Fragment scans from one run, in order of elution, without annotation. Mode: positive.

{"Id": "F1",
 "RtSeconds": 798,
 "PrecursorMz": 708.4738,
 "peaks": [[111.043, 7], [135.116, 5], [168.063, 7], [233.980, 7], [237.110, 9], [259.163, 6], [267.157, 6], [388.251, 6], [389.201, 6], [412.255, 5], [439.160, 5], [440.211, 9], [495.269, 72], [496.266, 23], [551.329, 100], [552.332, 45], [553.330, 10], [607.388, 95], [608.389, 32], [663.449, 54], [664.456, 31], [665.453, 12]]}

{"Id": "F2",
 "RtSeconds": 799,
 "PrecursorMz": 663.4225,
 "peaks": [[227.125, 3], [258.819, 3], [307.117, 4], [325.133, 4], [363.169, 4], [383.147, 10], [431.283, 4], [439.209, 21], [440.209, 8], [495.264, 100], [496.272, 26], [497.273, 9], [498.277, 7], [551.328, 58], [552.333, 24], [607.384, 31], [607.569, 3], [608.401, 11], [619.312, 3], [627.490, 3], [660.483, 4], [661.283, 3]]}

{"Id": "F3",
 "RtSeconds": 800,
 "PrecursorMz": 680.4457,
 "peaks": [[383.138, 5], [439.201, 23], [440.207, 4], [495.265, 100], [496.267, 31], [497.275, 6], [551.328, 98], [552.331, 30], [553.332, 6], [607.391, 78], [608.394, 26], [609.397, 6], [663.452, 49], [664.457, 24], [665.462, 4]]}

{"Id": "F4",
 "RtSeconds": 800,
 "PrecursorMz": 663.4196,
 "peaks": [[383.137, 8], [384.152, 3], [439.202, 33], [440.206, 16], [495.210, 3], [495.264, 100], [496.266, 28], [497.266, 8], [551.257, 4], [551.327, 49], [552.329, 23], [553.347, 3], [607.390, 23], [608.406, 8], [609.397, 3]]}

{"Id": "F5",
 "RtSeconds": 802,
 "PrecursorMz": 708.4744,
 "peaks": [[205.102, 3], [231.050, 3], [259.171, 3], [345.003, 4], [347.032, 3], [439.203, 19], [440.204, 3], [495.266, 93], [495.342, 3], [496.272, 28], [497.279, 5], [551.328, 97], [551.498, 4], [552.332, 27], [553.327, 15], [607.391, 100], [608.398, 44], [609.399, 8], [663.454, 85], [664.458, 33], [665.462, 6], [687.432, 4]]}

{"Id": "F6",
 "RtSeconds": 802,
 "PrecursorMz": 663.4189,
 "peaks": [[308.114, 3], [383.139, 12], [439.202, 33], [440.202, 8], [495.266, 100], [496.270, 27], [497.270, 9], [551.329, 56], [552.330, 20], [607.388, 25], [608.394, 14], [609.402, 3]]}

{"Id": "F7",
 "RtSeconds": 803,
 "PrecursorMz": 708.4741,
 "peaks": [[338.169, 14], [345.022, 4], [383.138, 6], [439.206, 10], [440.206, 3], [495.268, 95], [496.269, 25], [551.326, 97], [552.335, 38], [553.341, 5], [607.390, 100], [608.395, 40], [609.400, 16], [652.339, 3], [663.456, 58], [663.540, 5], [664.450, 33], [665.446, 7]]}

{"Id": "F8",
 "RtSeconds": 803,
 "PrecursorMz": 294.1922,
 "peaks": [[112.080, 15], [122.057, 19], [123.067, 13], [125.078, 17], [136.075, 13], [137.071, 15], [138.054, 16], [152.071, 100], [153.076, 16], [164.070, 11], [178.084, 78], [179.088, 13], [221.170, 26], [230.186, 12], [237.114, 14], [247.145, 31], [248.196, 12], [249.159, 30], [250.158, 13], [250.219, 13], [276.193, 45], [292.207, 16]]}

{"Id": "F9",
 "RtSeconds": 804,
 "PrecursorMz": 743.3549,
 "peaks": [[99.080, 4], [99.116, 4], [111.048, 6], [121.060, 4], [179.066, 4], [181.080, 4], [193.190, 5], [209.112, 4], [271.113, 4], [281.289, 4], [308.163, 4], [316.995, 5], [336.304, 4], [358.199, 5], [539.054, 6], [551.335, 4], [577.335, 11], [681.366, 4], [685.438, 100], [686.433, 38], [687.436, 14], [688.447, 5]]}

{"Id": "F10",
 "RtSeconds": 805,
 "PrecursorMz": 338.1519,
 "peaks": [[165.115, 72], [180.100, 47], [181.104, 99], [185.034, 45], [199.116, 57], [221.091, 59], [229.001, 57], [248.014, 66], [263.082, 45], [263.173, 64], [265.185, 46], [277.135, 67], [279.103, 55], [280.214, 65], [281.190, 54], [291.177, 52], [292.198, 82], [293.182, 100], [335.332, 45]]}

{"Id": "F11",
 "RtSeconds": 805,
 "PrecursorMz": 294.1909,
 "peaks": [[98.059, 13], [112.080, 12], [122.060, 27], [124.079, 11], [125.073, 11], [136.075, 26], [140.069, 41], [150.054, 11], [150.091, 13], [152.071, 82], [152.143, 11], [164.075, 13], [166.084, 14], [178.086, 100], [220.213, 10], [221.167, 14], [233.152, 16], [247.143, 45], [248.200, 20], [249.158, 20], [276.197, 55], [277.201, 15]]}

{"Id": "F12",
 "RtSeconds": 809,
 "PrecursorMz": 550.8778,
 "peaks": [[115.113, 6], [117.095, 5], [121.101, 6], [151.146, 6], [173.153, 8], [176.066, 5], [177.055, 6], [191.077, 7], [227.199, 100], [228.205, 10], [229.049, 10], [329.177, 7], [359.165, 6], [385.207, 6], [394.208, 8], [398.204, 6], [409.224, 7], [425.220, 6], [439.239, 6], [441.273, 5], [489.358, 6], [495.254, 9]]}

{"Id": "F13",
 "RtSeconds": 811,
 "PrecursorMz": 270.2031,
 "peaks": [[98.062, 10], [111.080, 4], [140.106, 20], [167.118, 21], [167.162, 3], [168.102, 46], [169.084, 6], [169.099, 5], [179.115, 4], [207.147, 15], [208.156, 3], [225.158, 100], [226.147, 24], [227.170, 3]]}

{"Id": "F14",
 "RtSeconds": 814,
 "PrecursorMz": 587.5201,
 "peaks": [[123.030, 33], [165.087, 31], [179.107, 44], [181.086, 63], [197.075, 46], [233.080, 37], [237.112, 39], [279.227, 31], [283.109, 32], [303.194, 39], [305.182, 52], [337.993, 42], [379.223, 35], [471.444, 59], [472.434, 100], [473.349, 31], [485.348, 35], [525.565, 34], [528.414, 48], [542.472, 35], [585.444, 53], [585.544, 48]]}

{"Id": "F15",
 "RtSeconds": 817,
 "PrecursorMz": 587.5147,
 "peaks": [[97.097, 21], [107.007, 17], [109.104, 27], [111.080, 15], [123.044, 26], [138.060, 27], [153.128, 18], [182.049, 14], [278.137, 16], [283.115, 29], [289.124, 14], [335.211, 15], [336.144, 15], [385.202, 18], [414.272, 17], [453.274, 16], [453.419, 16], [471.436, 100], [472.442, 40], [568.001, 19], [584.424, 16], [585.451, 24]]}

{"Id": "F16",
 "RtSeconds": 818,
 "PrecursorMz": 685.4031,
 "peaks": [[102.095, 15], [167.061, 20], [221.087, 17], [225.046, 29], [239.095, 71], [240.099, 22], [285.010, 35], [287.016, 26], [295.103, 25], [299.056, 17], [313.111, 23], [341.016, 29], [355.076, 26], [359.032, 78], [414.295, 17], [419.008, 36], [429.088, 100], [430.081, 48], [431.088, 35], [496.281, 22], [668.488, 17], [682.260, 17]]}

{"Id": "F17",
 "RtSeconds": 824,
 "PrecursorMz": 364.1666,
 "peaks": [[112.067, 76], [140.073, 83], [144.065, 56], [168.077, 67], [176.067, 56], [202.077, 61], [210.089, 58], [235.208, 61], [251.085, 67], [271.130, 63], [305.252, 74], [307.111, 63], [319.213, 100], [324.356, 65]]}

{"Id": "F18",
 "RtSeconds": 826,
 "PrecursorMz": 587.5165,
 "peaks": [[139.070, 56], [140.063, 56], [166.092, 61], [178.047, 60], [204.059, 54], [209.056, 71], [221.111, 59], [231.159, 50], [255.110, 63], [281.221, 54], [283.019, 52], [297.265, 71], [307.153, 61], [329.166, 73], [445.182, 52], [488.454, 78], [523.030, 52], [543.348, 58], [584.278, 54], [584.522, 59], [584.931, 50], [585.472, 100]]}

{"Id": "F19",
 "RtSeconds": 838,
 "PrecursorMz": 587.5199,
 "peaks": [[156.954, 52], [185.108, 53], [187.112, 64], [191.026, 53], [193.082, 45], [204.985, 48], [218.105, 51], [241.112, 53], [266.050, 56], [287.135, 100], [343.211, 49], [349.157, 51], [359.233, 48], [469.331, 48], [493.263, 49], [531.479, 55], [568.227, 49], [569.442, 52], [584.272, 52], [584.335, 59], [585.331, 48], [585.508, 48]]}

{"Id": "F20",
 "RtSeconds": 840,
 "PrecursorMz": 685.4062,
 "peaks": [[124.111, 51], [144.042, 53], [167.083, 54], [179.064, 54], [196.049, 54], [211.097, 63], [219.096, 54], [233.126, 57], [251.139, 57], [267.122, 58], [347.189, 54], [355.065, 100], [359.088, 74], [364.181, 85], [368.184, 71], [373.298, 57], [375.127, 57], [428.307, 51], [475.292, 62], [567.209, 66], [682.268, 67], [683.255, 70]]}

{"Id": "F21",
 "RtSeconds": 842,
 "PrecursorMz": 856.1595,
 "peaks": [[149.049, 22], [225.049, 37], [285.010, 43], [288.012, 25], [299.061, 72], [300.068, 41], [301.074, 24], [303.010, 26], [344.023, 26], [355.071, 53], [356.068, 100], [357.070, 85], [358.065, 46], [359.027, 63], [359.059, 33], [360.027, 57], [361.025, 37], [375.071, 23], [416.042, 25], [417.037, 33], [430.092, 25], [432.084, 26]]}

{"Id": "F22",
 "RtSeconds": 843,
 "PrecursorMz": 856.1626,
 "peaks": [[125.016, 25], [167.052, 55], [198.863, 25], [224.067, 36], [225.065, 39], [240.093, 27], [279.159, 40], [299.065, 41], [300.055, 44], [301.055, 61], [303.017, 29], [355.064, 69], [356.068, 73], [357.069, 100], [358.065, 41], [360.021, 47], [371.178, 26], [430.091, 43], [431.087, 42], [445.118, 31], [691.518, 27], [853.608, 26]]}

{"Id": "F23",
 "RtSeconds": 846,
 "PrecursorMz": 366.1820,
 "peaks": [[111.081, 17], [115.074, 23], [117.065, 17], [132.011, 15], [164.038, 18], [164.994, 17], [177.095, 21], [178.096, 15], [191.023, 18], [209.040, 15], [210.084, 16], [227.082, 15], [237.113, 19], [247.125, 15], [279.159, 16], [291.115, 23], [305.252, 17], [309.244, 21], [311.139, 20], [319.150, 22], [336.146, 22], [364.182, 100]]}

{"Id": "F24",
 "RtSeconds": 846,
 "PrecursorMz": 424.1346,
 "peaks": [[125.023, 5], [163.005, 4], [177.092, 4], [179.077, 3], [191.024, 4], [226.043, 3], [226.955, 4], [237.107, 6], [279.202, 4], [294.169, 5], [297.125, 4], [306.065, 4], [348.180, 3], [364.189, 16], [365.196, 6], [366.152, 4], [366.202, 100], [367.205, 12], [379.259, 3], [380.238, 4], [386.270, 4], [421.315, 3]]}

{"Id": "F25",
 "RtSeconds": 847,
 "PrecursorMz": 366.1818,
 "peaks": [[123.037, 23], [132.987, 43], [162.048, 40], [163.147, 25], [164.077, 24], [167.097, 35], [175.025, 29], [194.078, 30], [221.073, 22], [226.947, 22], [229.049, 32], [231.056, 27], [236.095, 30], [237.111, 27], [275.153, 22], [293.137, 29], [303.248, 23], [305.139, 60], [311.142, 23], [348.181, 29], [364.187, 100]]}

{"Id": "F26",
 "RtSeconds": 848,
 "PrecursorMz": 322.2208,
 "peaks": [[98.061, 12], [109.027, 7], [112.078, 15], [122.063, 15], [124.074, 25], [136.078, 20], [140.070, 19], [150.054, 14], [150.090, 14], [151.187, 6], [152.069, 100], [153.077, 11], [164.070, 7], [178.087, 64], [179.089, 13], [180.100, 8], [182.081, 8], [206.118, 7], [207.174, 10], [263.122, 7], [276.230, 9], [304.224, 36]]}

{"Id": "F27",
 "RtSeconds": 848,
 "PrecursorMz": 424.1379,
 "peaks": [[123.065, 5], [124.086, 9], [125.020, 5], [131.011, 5], [171.005, 6], [181.076, 5], [211.100, 5], [237.105, 7], [249.144, 5], [267.121, 5], [294.167, 6], [295.153, 8], [305.129, 5], [321.147, 7], [323.227, 5], [362.239, 8], [364.189, 14], [365.179, 5], [366.201, 100], [367.206, 21], [378.234, 9], [421.197, 10]]}

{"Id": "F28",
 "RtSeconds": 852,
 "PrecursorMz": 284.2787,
 "peaks": [[103.017, 59], [123.085, 74], [160.047, 39], [162.061, 51], [162.101, 55], [170.123, 64], [172.108, 38], [177.103, 45], [195.095, 34], [201.106, 37], [217.042, 39], [224.231, 36], [225.166, 100], [238.107, 55], [239.136, 64], [240.143, 39], [266.281, 77], [267.294, 53], [268.296, 42]]}

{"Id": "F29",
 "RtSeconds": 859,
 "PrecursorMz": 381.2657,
 "peaks": [[112.077, 18], [126.091, 12], [167.084, 7], [177.012, 6], [178.087, 17], [182.111, 12], [190.056, 7], [225.155, 20], [234.110, 31], [236.127, 20], [238.840, 6], [263.142, 17], [263.175, 9], [291.169, 100], [292.104, 6], [292.171, 14], [293.181, 22], [319.178, 7], [322.217, 11], [336.229, 70], [337.240, 13], [363.171, 9]]}

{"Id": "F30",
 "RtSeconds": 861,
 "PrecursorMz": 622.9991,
 "peaks": [[167.999, 8], [245.936, 6], [289.940, 7], [290.929, 9], [292.920, 10], [311.942, 10], [351.955, 9], [373.969, 8], [393.970, 18], [413.966, 9], [414.967, 5], [415.972, 20], [455.986, 21], [457.984, 6], [475.993, 24], [476.993, 6], [477.982, 41], [494.000, 7], [540.002, 100], [541.000, 18], [558.016, 38], [559.006, 5]]}

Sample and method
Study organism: Colostethus panamansis
Instrument: maXis
Setting: ventral skin
Extract: ethyl acetate
Medium: R2A broth
Study: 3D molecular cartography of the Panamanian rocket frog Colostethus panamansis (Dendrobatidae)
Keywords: Colostethus panamansis, 3D molecular cartography, skin-associated bacteria
